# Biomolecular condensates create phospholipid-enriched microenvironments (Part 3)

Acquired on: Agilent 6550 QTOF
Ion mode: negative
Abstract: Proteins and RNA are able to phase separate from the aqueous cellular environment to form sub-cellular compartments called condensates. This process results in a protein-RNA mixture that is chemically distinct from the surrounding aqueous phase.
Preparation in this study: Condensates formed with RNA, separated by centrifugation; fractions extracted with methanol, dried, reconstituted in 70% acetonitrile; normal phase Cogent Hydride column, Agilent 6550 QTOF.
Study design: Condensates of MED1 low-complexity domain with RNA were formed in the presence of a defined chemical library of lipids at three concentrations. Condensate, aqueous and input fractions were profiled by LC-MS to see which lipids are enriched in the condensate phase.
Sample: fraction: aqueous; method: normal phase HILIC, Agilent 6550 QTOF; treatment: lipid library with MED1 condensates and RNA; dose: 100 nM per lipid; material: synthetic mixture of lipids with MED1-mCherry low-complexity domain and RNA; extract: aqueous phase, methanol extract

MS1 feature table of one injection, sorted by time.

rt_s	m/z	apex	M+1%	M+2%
266	195.051	4.0e4	-	-
269	190.015	2.5e4	-	-
280	158.106	2.7e4	-	-
287	187.073	3.5e4	-	-
289	215.066	2.6e4	-	-
293	194.991	2.8e4	-	-
301	138.972	3.9e4	-	-
302	138.984	3.5e4	-	-
326	379.252	2.9e4	-	-
327	351.220	2.4e4	-	-
329	118.993	2.5e4	-	-
330	341.109	2.3e4	-	-
333	170.991	3.0e4	-	-
333	182.996	2.4e4	-	-
335	335.042	3.0e4	-	-
340	290.099	3.9e4	-	-
365	289.509	2.5e4	-	-
370	289.417	3.2e4	-	-
371	241.217	2.8e4	-	-
376	336.049	2.9e4	-	-
392	277.181	2.3e4	-	-
404	352.050	2.7e4	-	-
405	185.082	2.7e4	-	-
405	100.934	2.5e4	-	-
423	607.151	2.6e4	-	-
431	117.030	4.1e4	-	-
431	73.040	3.1e4	-	-
448	393.012	2.5e4	-	-
448	199.170	2.5e4	-	-
456	215.067	2.4e4	-	-
460	146.010	3.7e4	-	-
460	370.060	3.4e4	-	-
462	143.073	3.4e4	-	-
467	174.938	3.5e4	-	-
467	205.072	2.7e4	-	-
468	352.051	3.9e4	-	-
468	96.960	3.4e4	-	-
468	203.056	2.4e4	-	-
471	189.040	2.4e4	-	-
471	393.012	2.1e4	-	-
472	188.019	3.6e4	-	-
472	248.082	2.9e4	-	-
474	325.182	2.4e4	-	-
474	216.985	3.6e4	-	-
476	118.993	2.3e4	-	-
476	147.030	2.7e4	-	-
477	205.072	2.5e4	-	-
479	223.043	2.3e4	-	-
480	163.025	3.5e4	-	-
480	174.953	3.0e4	-	-
482	177.041	2.9e4	-	-
482	130.051	2.8e4	-	-
482	227.140	2.6e4	-	-
483	156.030	2.6e4	-	-
483	44.997	2.3e4	-	-
484	168.991	2.1e4	-	-
484	181.026	2.0e4	-	-
486	193.036	2.3e4	-	-
487	187.097	2.4e4	-	-
487	920.230	1.5e4	-	-
487	149.046	1.4e4	-	-
488	171.139	3.7e4	-	-
489	191.056	1.6e4	-	-
490	963.190	1.6e4	-	-
490	135.971	1.1e4	-	-
491	942.212	1.3e4	-	-
491	329.037	1.2e4	-	-
491	185.117	9.7e3	-	-
492	386.973	2.0e4	-	-
492	87.009	1.3e4	-	-
492	328.983	1.2e4	-	-
492	294.988	1.1e4	-	-
492	655.420	1.1e4	-	-
493	71.014	3.7e4	-	-
493	170.991	2.5e4	-	-
493	242.988	2.4e4	-	-
493	313.971	1.4e4	-	-
493	187.024	1.1e4	-	-
493	92.996	1.1e4	-	-
493	1255.280	1.0e4	-	-
493	980.018	8.9e3	-	-
494	649.115	2.7e4	-	-
494	202.999	1.3e4	-	-
494	342.943	1.3e4	-	-
494	180.991	1.1e4	-	-
495	234.158	3.9e4	-	-
495	188.982	3.8e4	-	-
495	314.927	1.3e4	-	-
495	146.989	1.2e4	-	-
496	244.989	2.1e4	-	-
496	121.030	1.0e4	-	-
497	225.009	2.8e4	-	-
497	72.993	2.2e4	-	-
497	226.994	1.7e4	-	-
498	209.012	4.1e4	-	-
498	94.994	3.5e4	-	-
498	220.940	2.1e4	-	-
498	136.994	2.0e4	-	-
498	100.005	1.4e4	-	-
498	205.160	1.2e4	-	-
